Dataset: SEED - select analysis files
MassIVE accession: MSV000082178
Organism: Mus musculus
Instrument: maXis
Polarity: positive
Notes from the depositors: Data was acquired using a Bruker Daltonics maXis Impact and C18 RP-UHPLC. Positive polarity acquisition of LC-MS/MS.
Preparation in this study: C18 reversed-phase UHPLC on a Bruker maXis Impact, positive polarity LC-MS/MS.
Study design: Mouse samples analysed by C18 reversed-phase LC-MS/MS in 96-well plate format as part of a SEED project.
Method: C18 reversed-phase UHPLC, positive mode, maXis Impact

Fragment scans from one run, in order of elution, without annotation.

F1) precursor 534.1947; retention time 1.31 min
BEGIN PEAKS
120.0800,5
137.0468,9
152.0572,100
153.0593,7
159.0273,28
174.0385,20
204.0338,7
222.0437,22
240.0527,9
241.0562,8
275.0795,9
279.1004,10
281.1052,4
290.0861,8
369.1136,49
371.0909,6
387.1234,8
END PEAKS

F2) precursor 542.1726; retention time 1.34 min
BEGIN PEAKS
152.0565,12
159.0277,24
160.0312,4
174.0385,100
175.0407,6
210.0533,4
275.0777,8
290.0846,45
291.0847,6
END PEAKS

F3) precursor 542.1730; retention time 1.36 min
BEGIN PEAKS
152.0569,10
159.0275,42
160.0285,4
174.0384,100
175.0396,10
275.0794,7
290.0861,45
291.0908,7
367.0470,5
END PEAKS

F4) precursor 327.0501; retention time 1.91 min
BEGIN PEAKS
84.9595,4
110.9756,13
124.9911,5
128.9869,6
143.0027,4
146.9955,5
149.0309,6
164.9985,30
183.0067,61
184.0113,4
201.0181,73
202.0164,4
211.0025,6
219.0287,100
220.0310,8
229.0125,18
237.0345,5
247.0215,5
255.0266,5
265.0793,7
269.0452,5
299.0617,4
END PEAKS

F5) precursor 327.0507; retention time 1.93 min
BEGIN PEAKS
84.9594,6
110.9761,9
128.9866,11
143.0031,5
146.9960,4
161.0119,5
164.9978,38
168.0648,3
183.0074,70
201.0184,83
202.0191,8
211.0041,7
219.0284,100
220.0333,7
229.0140,16
237.0183,4
237.0389,3
247.0194,4
255.0250,3
265.0748,9
285.9960,7
299.0578,4
END PEAKS

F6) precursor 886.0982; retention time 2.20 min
BEGIN PEAKS
149.0330,11
265.0791,100
266.0812,14
644.0085,22
645.0077,3
END PEAKS

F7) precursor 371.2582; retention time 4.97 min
BEGIN PEAKS
95.0856,43
105.0710,54
107.0857,39
119.0862,73
123.0813,44
133.1012,100
145.1013,54
147.1166,83
157.1021,39
159.1171,79
171.1162,56
187.1469,40
211.1479,62
213.1632,42
225.1634,55
229.1592,98
243.1740,49
261.1845,73
335.2372,49
353.2488,57
355.2614,44
371.2563,74
END PEAKS

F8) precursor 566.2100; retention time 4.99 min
BEGIN PEAKS
120.0803,5
136.0762,5
229.1571,5
353.2480,6
409.2082,17
427.2157,51
428.2203,13
429.2273,5
443.2135,4
445.2257,100
446.2332,37
447.2386,6
463.2368,13
507.1701,8
525.1804,41
526.1862,11
543.1940,52
544.1984,17
545.1929,7
563.3500,21
564.3328,10
564.3633,10
END PEAKS

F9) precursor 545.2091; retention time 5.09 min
BEGIN PEAKS
184.0732,16
355.2639,72
356.2697,14
373.2726,11
393.2097,17
409.1812,16
411.2206,36
412.2216,10
427.1973,12
429.2318,43
430.2330,9
445.2214,6
447.2411,42
448.2440,13
465.2553,10
491.1792,7
509.1864,21
510.1893,6
527.1976,100
528.2009,29
529.1943,8
545.2089,34
END PEAKS

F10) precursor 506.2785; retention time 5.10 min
BEGIN PEAKS
161.1322,2
199.1491,2
213.1626,4
227.1793,3
245.1532,4
247.1701,2
261.1832,3
313.2147,2
337.2525,4
355.2635,100
356.2673,26
357.2689,4
371.2596,3
373.2742,23
374.2773,7
411.2513,4
413.2660,20
END PEAKS

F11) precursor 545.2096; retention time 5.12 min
BEGIN PEAKS
184.0754,9
355.2631,78
356.2663,15
373.2741,7
393.2109,15
394.2114,6
409.1833,29
411.2213,42
412.2219,10
427.1932,12
429.2323,50
430.2366,14
447.2424,50
448.2431,13
465.2561,10
491.1793,16
509.1911,28
527.1978,100
528.2034,35
529.1971,8
543.3264,28
545.2101,38
END PEAKS

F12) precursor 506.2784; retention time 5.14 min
BEGIN PEAKS
147.1171,3
159.1174,4
161.1330,2
213.1639,6
227.1789,3
241.1965,3
245.1539,4
247.1698,3
261.1870,3
313.2154,2
337.2543,4
355.2637,100
356.2674,27
357.2714,3
371.2579,3
373.2742,24
374.2770,7
411.2502,2
413.2664,21
END PEAKS

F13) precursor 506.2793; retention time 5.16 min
BEGIN PEAKS
145.1018,2
147.1169,2
159.1181,4
161.1322,3
199.1489,3
213.1653,5
227.1799,3
245.1540,3
247.1701,3
261.1866,3
313.2160,2
319.2424,3
337.2529,4
355.2637,100
356.2672,26
357.2701,3
371.2576,2
373.2743,21
374.2772,6
413.2665,20
END PEAKS

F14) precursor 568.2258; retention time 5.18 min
BEGIN PEAKS
355.2615,6
393.2097,12
394.2120,4
411.2205,39
412.2247,11
429.2303,37
430.2343,10
445.2239,4
447.2410,40
448.2443,11
465.2522,10
466.2533,4
491.1771,10
509.1863,19
510.1931,5
527.1991,100
528.2007,24
529.1986,9
543.1901,3
545.2095,37
546.2117,11
547.2129,4
END PEAKS

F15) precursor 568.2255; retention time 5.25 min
BEGIN PEAKS
355.2623,9
393.2104,16
411.2207,50
412.2234,12
429.2312,51
430.2354,14
445.2301,9
447.2424,39
448.2468,11
465.2532,13
471.3073,13
491.1779,12
492.1830,6
509.1866,23
510.1917,9
527.1988,100
528.2006,29
529.1978,6
543.1945,6
545.2094,45
546.2152,11
565.3636,9
END PEAKS

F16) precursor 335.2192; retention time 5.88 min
BEGIN PEAKS
81.0727,8
95.0850,10
105.0716,8
107.0856,11
119.0847,9
121.1014,14
124.9909,8
133.1023,13
143.0015,7
147.1167,9
159.1178,7
161.1287,7
173.1341,6
189.1645,8
199.1487,7
210.1144,7
240.1468,8
259.0851,7
291.1213,6
325.1341,7
333.2057,12
335.2205,100
END PEAKS

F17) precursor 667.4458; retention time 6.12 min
BEGIN PEAKS
231.0901,2
335.1902,7
337.2355,3
353.2002,100
354.2039,21
355.2036,3
371.2105,63
372.2135,12
373.2143,2
END PEAKS

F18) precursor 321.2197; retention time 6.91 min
BEGIN PEAKS
95.0877,100
105.0688,63
109.1011,74
133.1021,72
135.1181,67
151.1112,83
159.1168,60
230.1545,53
232.9328,57
END PEAKS

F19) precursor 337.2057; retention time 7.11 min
BEGIN PEAKS
81.0715,1
95.0879,2
97.1017,1
105.0720,1
107.0870,1
119.0876,1
128.9854,1
133.1014,2
146.9997,1
149.1333,1
161.1351,1
203.0571,1
217.0771,1
225.1145,1
257.1107,1
259.1178,1
307.1954,1
319.1943,27
320.2001,6
321.1988,1
335.1898,4
337.2057,100
END PEAKS

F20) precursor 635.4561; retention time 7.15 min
BEGIN PEAKS
337.2053,100
338.2087,21
339.2098,3
355.2161,90
356.2196,19
357.2196,2
635.4562,5
END PEAKS

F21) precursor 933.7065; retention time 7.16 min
BEGIN PEAKS
333.1737,2
337.2054,88
338.2087,17
339.2104,2
355.2159,81
356.2189,16
357.2206,2
635.4567,100
636.4595,42
637.4620,9
END PEAKS

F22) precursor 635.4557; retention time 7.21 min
BEGIN PEAKS
337.2051,100
338.2077,18
339.2094,2
355.2157,93
356.2200,19
357.2198,2
635.4549,5
END PEAKS

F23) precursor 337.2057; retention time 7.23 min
BEGIN PEAKS
81.0711,1
83.0875,2
91.0528,1
95.0865,2
97.1012,1
109.1006,1
110.9761,1
121.1016,2
133.1027,1
135.1167,1
147.1178,1
175.1476,1
179.1435,1
189.1645,1
231.0857,1
239.0929,1
257.1050,1
319.1941,28
320.1994,6
323.1936,1
335.1894,3
337.2049,100
END PEAKS

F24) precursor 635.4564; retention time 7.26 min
BEGIN PEAKS
337.2055,100
338.2093,21
339.2033,3
355.2159,92
356.2190,18
357.2212,3
635.4567,5
END PEAKS

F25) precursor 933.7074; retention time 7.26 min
BEGIN PEAKS
333.1733,3
337.2055,87
338.2087,17
339.2101,2
351.1838,5
355.2157,84
356.2188,18
357.2177,3
369.1954,3
631.4265,6
632.4268,4
633.4352,2
635.4564,100
636.4601,39
637.4625,8
END PEAKS

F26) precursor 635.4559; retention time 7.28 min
BEGIN PEAKS
337.2053,100
338.2087,20
339.2067,3
355.2155,92
356.2198,18
357.2167,3
635.4553,5
END PEAKS

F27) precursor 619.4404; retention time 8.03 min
BEGIN PEAKS
289.9434,7
291.9392,3
331.9532,8
333.9504,3
337.2351,3
341.1786,11
351.9580,6
353.9548,4
393.9713,14
395.9669,3
413.9768,11
415.9723,12
455.9866,15
457.9865,5
475.9932,17
477.9890,35
478.9860,5
540.0063,100
541.0092,10
558.0185,30
559.0190,4
619.4375,44
END PEAKS

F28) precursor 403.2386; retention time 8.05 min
BEGIN PEAKS
148.0769,11
173.0839,14
174.0913,57
187.0988,16
188.1060,100
189.1122,18
198.0911,12
202.1220,40
213.1156,29
214.1185,15
216.1386,20
228.1394,64
333.1596,14
345.1611,16
347.1795,22
359.1761,22
373.1922,92
374.1949,27
387.2064,21
388.2141,30
400.3156,15
403.2393,75
END PEAKS

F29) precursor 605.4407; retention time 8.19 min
BEGIN PEAKS
291.2283,2
293.2092,7
294.2089,2
305.2566,2
307.1898,3
335.2205,23
336.2235,5
337.2342,7
549.2549,2
550.2598,2
559.2285,2
590.4807,2
591.2631,4
591.4894,2
602.4106,3
603.4136,22
605.4385,100
END PEAKS

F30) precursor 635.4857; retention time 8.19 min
BEGIN PEAKS
319.2256,5
335.2179,2
337.2355,49
338.2383,12
632.4567,9
633.4638,100
635.4860,93
END PEAKS
